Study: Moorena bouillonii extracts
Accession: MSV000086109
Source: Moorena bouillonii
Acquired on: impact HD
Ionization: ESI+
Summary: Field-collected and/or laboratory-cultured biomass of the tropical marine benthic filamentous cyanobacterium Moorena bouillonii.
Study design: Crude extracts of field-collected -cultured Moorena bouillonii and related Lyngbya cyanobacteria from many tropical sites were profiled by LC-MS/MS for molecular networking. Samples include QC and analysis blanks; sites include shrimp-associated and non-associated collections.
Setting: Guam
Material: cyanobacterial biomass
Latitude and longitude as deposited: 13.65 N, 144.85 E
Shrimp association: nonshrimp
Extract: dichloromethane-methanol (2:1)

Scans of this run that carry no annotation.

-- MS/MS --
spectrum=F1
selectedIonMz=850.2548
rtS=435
    pic 117.0422 / 69
    pic 149.0226 / 51
    pic 167.0332 / 67
    pic 168.0365 / 52
    pic 223.0460 / 239
    pic 225.0269 / 102
    pic 266.9877 / 53
    pic 281.0375 / 91
    pic 284.9970 / 214
    pic 297.0700 / 81
    pic 299.0503 / 393
    pic 300.0475 / 127
    pic 301.0511 / 67
    pic 341.0104 / 89
    pic 355.0609 / 1000
    pic 356.0620 / 405
    pic 357.0575 / 199
    pic 359.0211 / 380
    pic 360.0208 / 67
    pic 361.0141 / 96
    pic 371.0922 / 401
    pic 372.0907 / 112
    pic 373.0772 / 62
    pic 415.0305 / 60
    pic 429.0819 / 290
    pic 430.0818 / 94
    pic 431.0827 / 79
    pic 445.1152 / 147

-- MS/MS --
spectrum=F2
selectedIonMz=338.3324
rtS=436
    pic 69.0367 / 66
    pic 83.0543 / 89
    pic 86.0301 / 58
    pic 93.0401 / 125
    pic 95.0550 / 78
    pic 97.0344 / 134
    pic 97.0723 / 92
    pic 107.0585 / 64
    pic 135.0931 / 92
    pic 142.0988 / 96
    pic 256.2495 / 1000
    pic 257.2531 / 178
    pic 336.1821 / 54
    pic 338.3317 / 216

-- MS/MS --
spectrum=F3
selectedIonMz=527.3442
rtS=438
    pic 149.1040 / 8
    pic 190.8855 / 10
    pic 233.0962 / 15
    pic 267.0845 / 12
    pic 270.2310 / 13
    pic 283.2495 / 13
    pic 415.2122 / 40
    pic 455.2471 / 13
    pic 456.2576 / 27
    pic 488.2449 / 21
    pic 489.2486 / 10
    pic 525.2803 / 10
    pic 525.3304 / 8
    pic 525.4480 / 20
    pic 527.3427 / 1000

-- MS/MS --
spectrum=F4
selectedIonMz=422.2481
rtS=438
    pic 114.1000 / 1000
    pic 115.1032 / 108
    pic 160.1129 / 82
    pic 185.1161 / 54
    pic 422.2501 / 106

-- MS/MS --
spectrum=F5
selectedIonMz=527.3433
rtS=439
    pic 190.8817 / 14
    pic 233.0945 / 20
    pic 267.0821 / 11
    pic 270.2311 / 20
    pic 283.2477 / 13
    pic 406.3401 / 10
    pic 415.2169 / 34
    pic 455.2488 / 21
    pic 456.2584 / 11
    pic 457.2533 / 15
    pic 488.2400 / 14
    pic 489.2520 / 10
    pic 525.3025 / 9
    pic 525.4474 / 27
    pic 527.3435 / 1000

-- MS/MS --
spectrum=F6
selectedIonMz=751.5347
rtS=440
    pic 167.9733 / 26
    pic 173.1159 / 23
    pic 311.2421 / 31
    pic 473.3106 / 28
    pic 495.2893 / 139
    pic 496.2778 / 27
    pic 497.3068 / 99
    pic 498.3033 / 49
    pic 748.5010 / 37
    pic 748.6833 / 94
    pic 749.5360 / 54
    pic 749.6945 / 32
    pic 751.5376 / 1000

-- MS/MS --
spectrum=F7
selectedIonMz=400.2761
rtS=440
    pic 123.0153 / 56
    pic 362.2415 / 48
    pic 398.2784 / 53
    pic 400.2753 / 1000

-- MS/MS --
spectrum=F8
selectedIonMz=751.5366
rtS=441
    pic 197.0570 / 45
    pic 311.2463 / 40
    pic 371.2141 / 40
    pic 475.3269 / 52
    pic 495.2924 / 90
    pic 496.2890 / 57
    pic 497.3062 / 72
    pic 748.5385 / 70
    pic 748.5864 / 39
    pic 748.6896 / 121
    pic 749.3914 / 40
    pic 749.5167 / 141
    pic 749.6831 / 46
    pic 751.5356 / 1000

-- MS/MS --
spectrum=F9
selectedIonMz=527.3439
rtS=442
    pic 209.0602 / 17
    pic 233.0976 / 58
    pic 283.2477 / 25
    pic 415.2156 / 35
    pic 456.2600 / 54
    pic 488.2437 / 31
    pic 489.2489 / 18
    pic 525.2866 / 15
    pic 525.4003 / 17
    pic 525.4404 / 29
    pic 527.3420 / 1000

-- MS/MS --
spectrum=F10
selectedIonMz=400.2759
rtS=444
    pic 124.0978 / 49
    pic 213.0314 / 52
    pic 400.2758 / 1000

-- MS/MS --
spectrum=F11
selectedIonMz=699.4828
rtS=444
    pic 117.0427 / 66
    pic 119.0578 / 60
    pic 311.2912 / 117
    pic 362.3292 / 60
    pic 527.4131 / 37
    pic 613.4424 / 296
    pic 614.4445 / 152
    pic 641.4573 / 39
    pic 696.5241 / 49
    pic 696.7310 / 44
    pic 697.4769 / 43
    pic 697.6597 / 75
    pic 699.4825 / 1000

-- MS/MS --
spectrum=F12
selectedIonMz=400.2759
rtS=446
    pic 100.0818 / 63
    pic 397.4185 / 63
    pic 398.2805 / 45
    pic 400.2755 / 1000
